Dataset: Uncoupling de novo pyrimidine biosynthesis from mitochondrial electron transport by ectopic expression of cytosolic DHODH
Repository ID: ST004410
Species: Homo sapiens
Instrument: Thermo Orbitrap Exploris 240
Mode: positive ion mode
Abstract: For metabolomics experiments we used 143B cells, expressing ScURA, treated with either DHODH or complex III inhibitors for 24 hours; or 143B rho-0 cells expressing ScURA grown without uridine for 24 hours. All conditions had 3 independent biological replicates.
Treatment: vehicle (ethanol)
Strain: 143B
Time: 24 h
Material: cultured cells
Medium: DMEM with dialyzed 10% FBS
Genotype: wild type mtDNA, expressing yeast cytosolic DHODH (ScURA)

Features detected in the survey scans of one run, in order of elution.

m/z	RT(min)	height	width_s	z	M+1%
749.531	1.13	1.8e5	12	-	-
223.064	1.13	1.6e5	11	-	-
676.455	1.13	1.4e5	7	-	-
613.165	1.13	1.3e5	7	-	-
634.481	1.13	1.3e5	10	-	-
458.348	1.13	1.2e5	7	-	-
820.622	1.15	4.5e5	11	1	44
750.544	1.15	4.4e5	14	1	56
391.268	1.15	4.2e5	11	-	-
742.575	1.15	4.0e5	10	1	52
460.294	1.15	3.9e5	19	-	-
400.244	1.15	3.6e5	23	-	-
689.559	1.15	3.2e5	15	1	64
167.034	1.15	2.9e5	10	-	-
798.602	1.15	2.9e5	14	-	-
732.511	1.15	2.8e5	12	-	-
691.547	1.15	2.7e5	8	-	-
468.390	1.15	2.5e5	18	-	-
664.528	1.15	2.1e5	12	-	-
732.520	1.15	1.8e5	9	-	-
820.585	1.15	1.8e5	12	-	-
764.560	1.15	1.6e5	10	-	-
837.548	1.15	1.5e5	9	-	-
391.306	1.15	1.5e5	10	-	-
365.207	1.15	1.4e5	19	-	-
774.543	1.15	1.4e5	8	-	-
79.842	1.15	1.0e5	9	-	-
770.607	1.17	6.4e5	12	1	59
740.523	1.17	4.5e5	12	-	-
792.555	1.17	3.7e5	10	1	49
773.624	1.17	2.9e5	13	-	-
725.531	1.17	2.6e5	13	-	-
416.268	1.17	2.4e5	12	-	-
752.559	1.17	1.9e5	16	-	-
512.416	1.17	1.7e5	10	-	-
414.322	1.17	1.5e5	14	-	-
837.620	1.18	7.1e5	11	-	-
84.397	1.18	4.7e5	7	-	-
720.555	1.18	3.9e5	13	1	39
720.580	1.18	3.7e5	11	-	-
814.633	1.18	3.7e5	14	1	49
748.529	1.18	3.2e5	12	-	-
226.926	1.18	2.7e5	10	-	-
693.563	1.18	2.5e5	10	-	-
150.027	1.18	2.3e5	14	-	-
488.358	1.18	1.6e5	11	-	-
401.341	1.18	1.2e5	6	-	-
776.560	1.18	1.2e5	8	-	-
87.623	1.18	1.1e5	6	-	-
747.609	1.20	8.1e5	13	1	29
376.260	1.20	5.3e5	22	-	-
408.368	1.20	3.8e5	18	-	-
336.311	1.20	3.7e5	19	-	-
806.454	1.20	3.5e5	3	-	-
705.581	1.20	3.3e5	14	-	-
769.559	1.20	3.1e5	14	-	-
394.353	1.20	2.9e5	16	-	-
805.651	1.20	2.8e5	9	1	75
319.284	1.20	1.9e5	16	-	-
400.306	1.20	1.7e5	19	-	-
444.332	1.20	1.7e5	12	-	-
743.542	1.20	1.7e5	10	-	-
338.342	1.20	1.6e5	12	-	-
298.310	1.20	1.5e5	7	-	-
738.544	1.20	1.5e5	9	-	-
780.590	1.20	1.4e5	11	-	-
536.408	1.20	1.4e5	7	-	-
466.317	1.20	1.3e5	12	-	-
403.233	1.20	1.3e5	7	-	-
305.175	1.20	1.2e5	7	-	-
77.951	1.20	9.8e4	6	-	-
470.348	1.21	1.0e6	17	1	34
380.337	1.21	3.1e5	20	-	-
879.482	1.21	2.5e5	6	1	85
333.300	1.21	1.6e5	19	-	-
312.326	1.21	1.6e5	11	-	-
502.374	1.21	1.4e5	13	-	-
880.084	1.23	7.3e5	8	-	-
806.053	1.23	4.3e5	9	-	-
733.237	1.23	4.1e5	6	2	86
805.852	1.23	3.9e5	8	-	-
880.284	1.23	3.8e5	7	-	-
325.201	1.23	3.4e5	13	-	-
350.327	1.23	3.0e5	22	-	-
424.363	1.23	2.3e5	18	-	-
391.342	1.23	2.2e5	23	-	-
270.279	1.23	2.1e5	22	-	-
327.175	1.23	1.9e5	21	-	-
438.379	1.23	1.6e5	16	-	-
879.883	1.24	8.7e5	7	-	-
879.683	1.24	6.0e5	7	-	-
280.162	1.24	4.0e5	19	-	-
262.144	1.24	3.3e5	24	-	-
343.169	1.24	3.1e5	21	-	-
733.404	1.24	2.8e5	9	3	128
524.298	1.24	2.5e5	18	-	-
255.232	1.24	1.4e5	22	-	-
195.088	1.24	1.2e5	7	-	-
508.376	1.26	5.8e5	21	1	32
259.190	1.26	4.7e5	18	-	-
